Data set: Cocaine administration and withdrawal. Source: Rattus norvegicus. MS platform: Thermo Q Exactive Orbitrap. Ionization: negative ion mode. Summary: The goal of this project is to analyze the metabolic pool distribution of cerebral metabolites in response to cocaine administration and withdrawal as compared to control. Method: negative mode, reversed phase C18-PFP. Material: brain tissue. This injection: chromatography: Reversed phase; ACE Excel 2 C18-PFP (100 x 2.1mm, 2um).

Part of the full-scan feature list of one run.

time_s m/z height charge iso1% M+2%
71 299.1 4.4e4 1 13 -
74 276.1 4.9e4 - - -
75 168.1 6.7e4 1 12 -
75 135.0 8.9e4 1 8 -
76 180.0 5.4e5 1 10 2
76 360.9 1.3e5 1 19 4
78 494.2 5.6e4 1 11 8
78 989.2 1.5e6 1 36 13
79 223.1 5.1e5 1 11 1
79 206.0 1.1e5 1 10 2
79 446.8 5.3e4 1 17 4
79 242.0 1.2e5 - - -
81 575.3 6.6e4 1 13 -
83 737.3 1.4e5 1 22 4
83 236.0 7.2e4 - - -
83 385.2 4.7e4 - - -
83 818.5 4.8e5 1 21 2
83 130.0 2.8e5 1 7 1
84 899.4 5.0e5 1 28 8
84 981.0 2.5e5 1 17 2
84 278.1 3.3e5 1 11 3
84 557.0 2.0e5 1 23 7
85 980.3 2.8e5 - - -
85 318.0 1.1e5 1 13 7
86 521.9 1.8e5 1 16 4
86 438.0 5.4e4 1 23 19
86 243.0 1.0e6 1 12 2
86 111.0 6.5e5 - - -
86 486.9 5.8e5 1 20 5
86 133.1 8.2e5 1 8 1
86 220.1 1.1e5 1 12 -
86 393.1 7.4e4 1 15 11
86 377.1 5.1e4 1 27 -
86 463.9 5.0e4 1 24 3
87 130.0 4.1e5 1 7 -
87 179.1 6.4e4 1 13 -
87 462.0 8.8e4 1 27 -
87 342.1 5.5e4 1 17 -
88 218.1 1.6e6 1 9 -
88 437.0 3.4e5 1 19 6
88 232.0 4.4e4 1 14 8
89 501.2 4.5e4 1 19 -
89 384.1 9.5e4 1 23 -
89 204.0 4.9e4 1 14 -
90 247.0 1.3e5 1 11 7
91 443.2 2.3e5 1 24 6
92 314.1 6.9e4 1 14 -
93 405.1 2.7e5 1 18 4
94 673.1 1.5e5 1 27 8
94 267.1 3.5e6 1 12 2
94 535.0 6.1e5 1 25 5
94 802.8 4.8e5 1 34 -
94 275.1 1.7e5 1 20 5
94 135.0 4.4e4 1 11 -
95 208.1 9.3e4 1 8 5
95 429.2 1.9e5 1 17 4
95 697.0 1.2e5 1 31 9
96 283.1 1.4e5 1 22 3
96 380.2 2.0e5 1 16 4
96 761.0 4.5e4 1 36 10
97 282.1 1.0e6 - - -
97 565.0 1.1e5 1 27 -
97 848.0 8.3e4 1 32 13
97 412.2 7.8e4 1 24 8
97 203.0 7.6e4 1 12 10
99 251.1 6.3e4 - - -
100 344.0 5.5e4 1 21 -
101 274.1 6.2e4 1 13 -
101 933.4 7.1e4 1 40 11
101 157.1 4.7e4 1 9 -
103 369.2 1.5e5 1 17 4
104 238.1 1.8e5 1 13 3
105 499.2 5.2e4 1 29 13
105 362.2 5.2e4 1 22 -
106 416.2 9.7e4 1 22 8
106 279.1 6.4e4 1 21 -
107 267.1 1.5e5 1 14 7
107 426.2 5.0e4 1 22 8
109 369.2 2.0e5 1 19 4
109 202.1 5.8e4 1 11 -
109 585.0 6.7e5 1 21 5
109 292.1 5.2e5 1 14 3
109 207.0 1.2e5 1 12 -
110 584.4 5.3e4 - - -
111 233.0 6.5e5 1 9 5
111 243.1 4.5e4 1 15 -
111 296.1 6.9e4 1 18 -
112 364.2 5.3e4 1 21 9
113 411.1 5.8e4 1 20 8
114 499.1 4.0e5 1 26 10
114 453.3 7.0e4 1 24 5
116 218.1 7.3e4 - - -
116 172.1 1.0e6 1 9 1
116 311.1 4.9e4 1 18 16
116 245.1 4.8e4 1 14 5
116 171.1 5.8e4 - - -
117 368.2 6.0e4 - - -
117 369.2 4.4e4 1 23 9
118 274.0 6.1e5 1 12 6
118 164.0 5.2e5 1 10 2
118 434.1 4.3e4 1 17 -
119 217.0 1.4e5 1 11 8
119 222.0 4.2e5 1 11 2
119 178.1 1.2e5 1 13 4
119 445.1 8.1e4 1 25 6
120 489.1 7.3e4 1 34 -
120 266.0 5.1e4 - - -
121 680.3 4.3e4 1 38 16
121 345.1 1.0e5 1 20 7
124 173.0 1.9e5 - - -
124 175.0 7.0e4 - - -
124 174.1 4.7e4 - - -
124 258.1 2.8e5 1 13 8
124 235.1 8.0e4 1 15 4
124 754.1 4.7e4 1 35 18
125 518.3 3.5e5 1 22 6
125 777.0 8.5e4 1 39 22
127 363.1 8.5e4 1 19 -
127 188.0 3.6e5 1 10 1
127 326.1 1.7e5 1 16 4
127 144.0 8.2e4 1 12 -
127 514.9 7.9e4 1 27 7
128 212.0 5.7e4 1 15 9
129 518.2 8.1e4 1 24 -
129 712.3 1.1e5 - - -
129 683.0 6.2e4 1 39 10
129 874.9 5.1e4 1 61 20
130 356.2 1.9e6 1 18 4
130 712.8 1.2e6 1 29 8
130 943.8 4.4e4 1 43 13
130 722.0 2.1e5 1 41 10
130 194.1 5.8e4 1 12 -
130 208.1 3.1e6 1 13 2
130 564.9 5.5e5 1 27 6
130 395.2 5.6e4 1 22 13
130 573.1 4.4e4 - - -
131 417.1 6.9e5 1 25 8
131 365.1 5.0e5 1 20 3
131 207.1 2.8e5 - - -
131 416.3 2.4e5 - - -
131 573.9 2.0e5 1 42 8
131 827.6 6.4e4 1 26 5
131 439.2 5.5e4 1 36 9
131 648.3 5.3e4 1 51 -
131 549.1 8.7e4 1 37 20
132 412.0 2.8e5 1 26 6
132 272.1 1.6e5 1 14 6
132 411.3 8.4e4 - - -
132 569.0 5.5e4 1 28 9
132 203.1 2.6e6 1 12 1
132 407.0 6.9e5 1 24 4
132 544.1 2.0e5 1 28 7
132 427.2 9.5e4 1 26 -
132 350.3 4.6e4 1 20 -
132 429.2 9.2e4 1 32 4
132 633.3 8.3e4 1 46 -
132 839.1 5.4e4 1 58 12
133 241.2 7.2e4 1 12 9
133 222.1 6.4e4 1 19 -
133 258.1 4.8e4 1 20 -
133 265.1 4.5e4 1 23 12
135 356.1 2.7e5 1 18 -
137 249.1 2.0e5 1 14 2
137 498.9 4.4e4 1 32 -
138 176.0 3.7e5 1 10 -
139 194.0 8.8e5 1 11 1
139 388.9 5.8e4 1 29 -
143 389.2 9.9e4 1 22 9
145 354.1 6.5e4 1 19 -
151 380.1 2.8e5 1 19 3
151 363.1 5.0e4 1 19 5
155 309.0 7.5e4 1 16 7
156 486.1 5.3e4 1 26 11
157 414.1 4.7e4 1 21 -
159 389.1 6.2e5 1 17 8
159 194.1 5.3e4 1 20 -
161 225.2 5.9e4 1 18 -
161 422.1 1.0e5 1 30 -
161 424.1 6.9e4 1 25 -
163 446.1 1.5e5 1 23 9
164 814.9 6.5e4 1 36 13
164 851.1 4.8e4 1 44 28
165 414.1 1.1e6 1 23 4
165 828.8 2.5e5 1 38 13
165 355.1 4.3e4 1 22 -
165 187.0 1.4e5 1 7 6
166 378.1 7.1e4 1 25 -
166 380.1 5.6e4 1 31 -
166 400.2 1.2e5 1 27 8
169 265.0 6.2e4 1 14 -
170 739.3 6.5e4 - - -
174 471.2 4.3e5 1 24 10
174 398.0 2.5e5 - - -
174 319.0 1.8e5 1 18 5
174 517.7 9.2e4 1 34 -
174 419.1 8.7e4 1 34 -
174 421.1 5.3e4 1 32 -
175 198.0 4.6e6 1 12 -
175 200.0 1.4e6 1 13 1
175 396.9 7.4e5 1 28 -
175 398.9 4.5e5 1 24 -
175 821.0 8.1e4 1 49 -
175 818.9 6.4e4 1 82 -
175 620.2 5.2e4 1 35 -
175 181.0 4.6e4 - - -
175 618.1 4.6e4 1 47 -
176 736.1 1.4e5 1 34 -
176 922.7 6.3e4 1 18 9
176 738.1 6.1e4 - - -
176 360.1 8.8e5 1 19 -
176 362.1 3.2e5 1 15 3
176 270.1 6.5e4 - - -
176 991.3 4.7e4 1 23 -
176 245.1 1.5e5 1 17 2
176 605.9 1.0e5 1 31 -
176 898.0 1.0e5 1 48 -
176 537.1 9.5e4 1 43 17
176 720.4 7.2e4 - - -
176 607.9 4.6e4 1 27 -
176 900.0 4.5e4 1 34 13
177 721.0 4.5e5 1 39 -
177 723.0 3.4e5 1 29 19
177 745.1 4.5e4 1 46 -
178 743.1 5.9e4 1 49 -
180 735.9 7.0e4 1 46 -
180 704.9 7.2e4 1 19 -
181 255.1 7.2e5 1 15 2
181 751.0 2.1e5 1 48 22
181 375.2 5.3e4 1 22 -
181 350.1 1.9e5 1 18 7
181 726.1 1.5e5 1 34 11
181 528.3 7.1e4 1 28 8
185 265.1 1.4e6 1 13 6
185 532.0 9.8e4 1 42 16
186 293.1 1.2e5 1 13 9
188 226.1 1.2e5 1 18 -
188 509.0 8.5e4 1 31 -
189 242.0 9.4e5 1 13 -
189 244.0 9.2e5 1 11 1
189 486.8 2.5e5 1 22 -
189 484.8 1.4e5 1 46 -
189 488.8 1.2e5 1 26 6
189 619.4 5.0e4 1 32 13
189 528.2 2.7e5 1 23 4
197 337.1 1.5e5 1 22 4
204 935.2 5.0e4 - - -
208 895.1 3.1e5 1 32 3
208 596.6 6.2e4 1 5 -
208 850.6 6.1e4 1 32 -
208 952.0 5.6e4 - - -
209 329.2 7.4e4 1 20 3
211 578.5 8.6e4 1 5 -
212 723.3 2.1e5 1 5 1
212 964.4 5.9e4 - - -
213 774.1 1.2e5 1 19 -
213 619.1 5.3e4 - - -
215 598.3 4.7e4 1 19 8
215 748.1 8.1e4 - - -
216 798.9 7.4e4 1 6 -
217 451.4 1.3e5 1 25 6
217 513.1 8.3e4 1 34 8
221 915.8 5.1e4 1 28 -
223 726.9 6.1e4 - - -
229 615.0 1.2e5 - - -
229 820.2 5.6e4 - - -
229 869.5 8.2e4 1 56 -
230 457.2 1.2e5 1 21 12
231 665.7 6.6e4 1 22 -
232 988.5 4.3e4 - - -
233 609.9 4.3e4 - - -
235 596.9 2.6e5 - - -
235 796.2 1.7e5 1 6 -
235 269.1 4.6e4 1 14 -
236 863.8 4.4e4 1 6 -
237 680.3 6.5e4 1 14 -
238 980.8 5.0e4 1 48 12
242 766.4 4.3e4 1 21 5
245 158.2 2.4e6 1 9 1
245 157.3 5.4e5 - - -
245 355.2 9.7e4 1 15 6
245 156.2 6.5e4 - - -
247 487.3 1.1e6 1 29 5
247 243.2 3.6e5 1 4 -
247 509.3 1.2e5 1 32 7
247 997.4 7.5e4 1 62 25
247 976.4 7.0e4 1 33 -
248 283.2 1.6e5 1 18 2
250 444.2 9.2e4 1 26 -
251 393.3 7.5e4 1 26 8
264 285.2 3.9e5 1 16 3
267 471.3 7.9e4 1 29 -
267 309.3 6.8e4 1 19 14
267 444.3 5.0e4 1 32 -
271 471.3 1.2e5 1 28 7
272 333.3 2.1e5 1 22 -
276 157.1 6.4e4 1 16 -
277 335.2 6.7e4 1 17 15
278 239.2 5.8e4 1 22 -
279 293.1 5.3e5 1 21 3
280 311.2 7.7e5 1 18 2
280 155.1 8.5e4 - - -
280 333.2 7.0e4 1 25 -
281 243.1 2.2e5 1 14 2
282 305.1 5.3e4 1 21 -
283 335.2 5.4e4 1 23 7
284 422.3 4.3e4 1 31 -
288 379.9 1.1e5 1 33 -
288 382.0 6.8e4 1 25 19
289 422.3 8.9e4 1 27 12
290 406.3 1.5e5 1 25 6
292 313.3 4.2e5 1 19 3
292 541.4 6.5e4 1 32 11
292 156.2 4.7e4 - - -
292 213.2 4.5e4 1 13 -
292 277.3 5.2e4 1 20 -
293 361.3 7.5e4 1 27 8
294 394.3 1.3e5 1 30 6
294 190.2 6.2e6 1 11 1
294 189.4 1.6e6 - - -
294 241.2 6.3e5 1 14 4
294 188.5 1.7e5 - - -
295 215.2 6.7e4 - - -
296 171.1 6.8e4 - - -
296 297.2 5.1e4 1 24 -
297 422.3 8.5e4 1 29 13
299 412.9 4.9e4 1 17 -
299 514.3 1.1e5 1 34 5
300 379.3 1.7e6 1 20 7
300 243.2 2.1e5 1 17 -
300 781.4 6.4e4 - - -
300 401.2 5.0e4 1 22 16
301 241.2 3.4e5 - - -
301 809.5 5.0e4 1 42 -
301 407.4 8.5e5 1 24 4
301 837.6 9.1e4 1 51 15
301 491.0 7.7e4 1 31 6
302 279.2 5.6e4 1 17 -
302 223.2 1.1e5 1 16 -
303 243.2 1.7e6 1 13 2
304 316.1 5.7e4 - - -
304 221.2 1.9e6 1 14 -
304 269.2 3.2e5 - - -
304 197.2 1.6e5 1 15 -
304 255.2 1.6e5 1 14 -
304 327.3 4.5e4 1 29 -
305 277.1 5.3e5 1 17 -
306 249.2 2.5e5 1 18 -
306 947.7 5.2e4 - - -
307 271.3 7.5e5 1 18 3
308 241.2 1.7e5 1 18 -
308 659.3 1.3e5 1 28 -
308 317.1 2.4e5 1 20 -
308 270.5 8.5e4 - - -
308 635.3 5.8e5 1 26 6
308 295.3 1.7e5 1 20 -
308 657.2 1.1e5 1 22 -
309 267.2 6.9e4 - - -
309 457.3 4.6e4 1 28 -
310 223.2 2.1e6 1 13 2
310 391.3 1.4e5 1 39 6
310 319.3 4.4e4 1 35 -
310 247.1 1.2e7 1 16 2
310 363.3 3.0e5 1 19 9
310 211.2 2.3e5 1 21 -
310 494.9 1.6e5 1 43 -
310 199.2 1.2e6 1 14 1
310 683.3 6.4e4 1 26 -
311 297.2 6.0e5 1 22 -
311 661.3 3.0e5 1 34 8
311 330.3 7.4e4 - - -
311 265.2 5.8e4 - - -
312 925.9 1.2e5 1 57 -
312 285.3 8.0e4 - - -
312 445.2 6.7e4 - - -
312 397.2 5.3e4 - - -
313 112.0 1.3e5 - - -
313 261.2 7.2e4 1 19 -
313 265.2 5.8e4 - - -
313 357.0 5.0e4 - - -
314 225.2 6.2e6 1 15 2
314 286.3 7.6e4 - - -
314 249.2 1.6e7 1 15 2
314 844.2 2.2e5 - - -
314 499.9 1.4e5 1 39 -
314 591.3 9.1e4 1 37 -
314 273.1 7.2e4 - - -
314 237.3 6.8e4 1 23 -
314 441.3 4.5e4 1 24 -
315 213.2 1.6e7 1 14 1
315 299.2 2.5e6 1 18 3
315 426.9 2.9e5 1 22 -
315 841.5 2.8e5 - - -
315 462.8 2.2e5 - - -
315 994.4 1.1e5 1 65 27
315 426.1 4.3e4 - - -
315 271.3 4.8e4 - - -
316 842.2 1.7e6 1 43 -
316 845.2 5.7e4 - - -
316 816.3 4.8e4 1 62 -
316 826.4 4.3e4 - - -
